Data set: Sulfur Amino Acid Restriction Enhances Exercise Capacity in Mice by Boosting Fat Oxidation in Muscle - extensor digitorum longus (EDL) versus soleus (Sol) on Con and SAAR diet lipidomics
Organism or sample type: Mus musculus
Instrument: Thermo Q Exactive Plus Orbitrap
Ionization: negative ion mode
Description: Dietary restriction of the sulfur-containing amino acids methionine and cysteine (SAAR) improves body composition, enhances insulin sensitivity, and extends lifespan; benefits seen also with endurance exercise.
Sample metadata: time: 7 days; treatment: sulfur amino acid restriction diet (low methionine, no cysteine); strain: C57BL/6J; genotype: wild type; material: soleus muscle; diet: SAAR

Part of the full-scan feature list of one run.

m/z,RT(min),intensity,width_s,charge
209.155,15.71,5.9e4,7,-
355.112,15.71,5.7e4,70,-
301.202,15.71,5.5e4,10,-
950.769,15.71,5.3e4,10,-
229.072,15.71,5.2e4,10,-
285.171,15.71,5.2e4,11,-
210.987,15.71,5.2e4,6,-
285.098,15.71,5.2e4,14,-
453.395,15.71,5.1e4,28,-
338.240,15.71,5.1e4,112,-
343.140,15.71,5.1e4,27,-
750.619,15.71,5.0e4,8,-
662.970,15.71,4.8e4,36,-
323.189,15.71,4.2e4,31,-
927.678,15.73,1.7e5,10,1
231.088,15.73,1.5e5,14,-
702.546,15.73,1.3e5,8,-
243.124,15.73,1.3e5,13,-
259.119,15.73,1.2e5,13,-
273.098,15.73,1.0e5,13,-
819.652,15.73,9.4e4,14,-
215.129,15.73,8.4e4,13,-
243.088,15.73,8.3e4,18,-
387.026,15.73,8.0e4,97,-
283.119,15.73,7.4e4,32,-
331.140,15.73,7.2e4,29,-
301.130,15.73,7.2e4,31,-
287.150,15.73,6.1e4,13,-
796.591,15.73,6.1e4,37,-
283.155,15.73,5.7e4,22,-
327.145,15.73,5.6e4,15,-
397.159,15.73,5.6e4,41,-
343.213,15.73,5.3e4,7,-
503.229,15.73,5.2e4,80,-
692.961,15.73,5.1e4,18,-
299.114,15.73,5.0e4,18,-
312.299,15.73,4.9e4,58,-
821.632,15.76,1.9e5,8,1
463.378,15.76,6.8e4,17,-
313.130,15.76,6.6e4,17,-
366.271,15.76,6.4e4,157,-
691.962,15.76,6.4e4,17,-
273.063,15.76,5.8e4,44,-
265.849,15.76,5.5e4,13,-
343.177,15.76,4.6e4,11,-
705.678,15.78,1.9e5,11,1
690.962,15.78,8.3e4,72,-
689.966,15.78,6.2e4,76,-
874.663,15.80,1.8e5,17,1
728.596,15.80,1.6e5,17,-
929.649,15.80,7.7e4,8,-
255.363,15.80,5.6e4,41,-
325.311,15.83,5.4e4,17,-
701.578,15.85,1.2e5,17,-
495.442,15.85,6.6e4,37,-
270.252,15.85,4.3e4,24,-
638.574,15.87,8.3e4,10,-
745.706,15.87,8.1e4,14,-
934.565,15.87,5.8e4,20,-
270.216,15.87,5.0e4,105,-
548.016,15.87,4.9e4,17,-
847.823,15.90,1.6e5,10,1
819.793,15.90,1.6e5,14,1
624.081,15.90,7.1e4,6,-
685.591,15.90,5.0e4,10,-
962.596,15.90,4.3e4,8,-
803.751,15.90,4.3e4,14,-
225.113,15.90,3.9e4,14,-
627.477,15.95,1.6e5,8,1
695.527,15.95,8.3e4,6,-
298.247,15.95,5.6e4,13,-
613.505,15.95,4.8e4,7,-
754.548,15.97,1.9e5,28,1
778.576,15.97,1.1e5,15,-
841.740,15.97,8.0e4,11,-
491.317,15.97,4.2e4,25,-
523.332,15.97,3.6e4,11,-
767.688,15.97,3.3e4,13,-
695.550,15.99,1.1e5,11,1
738.661,15.99,6.8e4,11,-
538.521,15.99,5.1e4,7,-
709.645,15.99,4.7e4,11,-
809.283,15.99,4.0e4,10,-
947.793,15.99,3.9e4,14,-
537.489,16.02,1.4e5,34,1
283.113,16.02,5.7e4,20,-
761.933,16.02,4.4e4,21,-
439.379,16.02,3.6e4,10,-
699.479,16.04,1.1e5,62,1
744.285,16.04,6.1e4,18,-
605.478,16.04,4.6e4,32,-
653.493,16.09,1.7e5,11,1
701.538,16.09,1.1e5,10,1
721.545,16.09,9.2e4,7,-
519.348,16.09,8.3e4,31,-
699.545,16.09,6.1e4,34,-
647.635,16.09,5.5e4,24,-
639.521,16.09,5.4e4,31,-
219.176,16.09,3.8e4,11,-
649.590,16.11,1.4e5,30,-
808.634,16.11,1.2e5,17,-
772.588,16.11,9.1e4,8,-
692.343,16.11,8.2e4,10,-
941.694,16.11,7.4e4,10,-
661.651,16.11,6.5e4,6,-
835.647,16.13,8.2e4,10,1
693.652,16.13,7.0e4,13,-
509.458,16.13,5.9e4,27,-
734.570,16.13,5.5e4,42,-
202.903,16.13,4.5e4,48,-
810.278,16.13,4.4e4,28,-
298.943,16.16,9.6e4,119,-
760.302,16.16,9.0e4,20,-
797.604,16.16,7.0e4,109,-
342.112,16.16,5.9e4,29,-
680.640,16.16,4.8e4,17,-
973.810,16.18,1.7e5,10,1
981.871,16.18,1.3e5,10,1
661.440,16.18,1.0e5,8,-
477.393,16.18,8.3e4,8,-
969.610,16.18,7.6e4,7,-
724.581,16.18,6.2e4,8,-
671.584,16.18,4.6e4,41,-
597.583,16.18,4.2e4,11,-
213.077,16.18,3.7e4,13,-
709.564,16.20,6.8e4,42,-
650.593,16.20,5.8e4,29,-
479.484,16.23,1.3e5,59,1
421.406,16.23,7.2e4,15,-
933.771,16.23,6.2e4,10,-
713.290,16.23,5.6e4,39,-
967.763,16.23,4.5e4,11,-
301.129,16.23,4.2e4,11,-
807.632,16.25,1.6e5,18,-
727.000,16.25,1.0e5,13,-
637.591,16.25,9.2e4,15,-
758.945,16.25,8.8e4,31,-
501.432,16.25,7.7e4,7,-
742.974,16.25,5.7e4,17,-
805.766,16.25,5.2e4,8,-
809.637,16.25,4.7e4,7,-
697.590,16.25,3.8e4,11,-
745.708,16.25,3.7e4,14,-
728.259,16.27,1.1e5,13,-
979.791,16.27,1.1e5,14,1
994.809,16.27,7.7e4,11,-
671.529,16.27,7.3e4,10,-
686.270,16.27,5.6e4,45,-
341.161,16.27,5.1e4,10,-
665.537,16.27,5.1e4,10,-
285.134,16.27,5.1e4,56,-
686.569,16.27,4.8e4,60,-
798.606,16.27,4.6e4,22,-
331.140,16.27,4.1e4,32,-
603.476,16.30,7.4e4,10,-
549.525,16.30,5.2e4,32,-
871.625,16.30,4.5e4,22,-
694.557,16.30,4.4e4,21,-
548.016,16.30,4.1e4,13,-
315.181,16.32,5.3e4,34,-
832.560,16.32,4.6e4,20,-
941.857,16.32,4.0e4,17,-
255.101,16.34,5.4e4,17,-
759.950,16.34,5.0e4,17,-
295.155,16.34,4.4e4,31,-
201.077,16.34,4.4e4,10,-
331.176,16.34,3.9e4,7,-
216.880,16.34,3.9e4,18,-
813.598,16.37,1.2e5,121,-
327.145,16.37,6.1e4,15,-
957.851,16.37,5.3e4,39,-
858.597,16.37,4.4e4,21,-
341.270,16.37,4.0e4,13,-
779.393,16.39,6.3e4,7,-
700.519,16.39,5.3e4,8,-
747.541,16.39,5.1e4,17,-
397.159,16.39,4.1e4,11,-
629.492,16.41,1.7e5,11,1
697.546,16.41,1.4e5,10,1
846.601,16.41,5.4e4,41,-
722.650,16.41,4.6e4,14,-
343.140,16.41,4.6e4,10,-
221.852,16.41,4.1e4,11,-
678.604,16.44,9.6e4,13,-
299.202,16.44,9.5e4,223,-
744.274,16.44,6.7e4,28,-
591.573,16.44,3.7e4,18,-
849.664,16.46,1.4e5,13,1
955.711,16.46,1.2e5,8,1
753.651,16.46,1.2e5,11,1
533.530,16.46,6.1e4,8,-
453.395,16.46,4.7e4,24,-
523.331,16.46,4.5e4,25,-
747.723,16.48,1.3e5,13,1
876.680,16.48,8.0e4,10,-
744.292,16.48,5.5e4,15,-
755.595,16.48,4.2e4,10,-
760.291,16.51,1.1e5,25,1
773.588,16.51,6.3e4,7,-
283.119,16.51,6.2e4,77,-
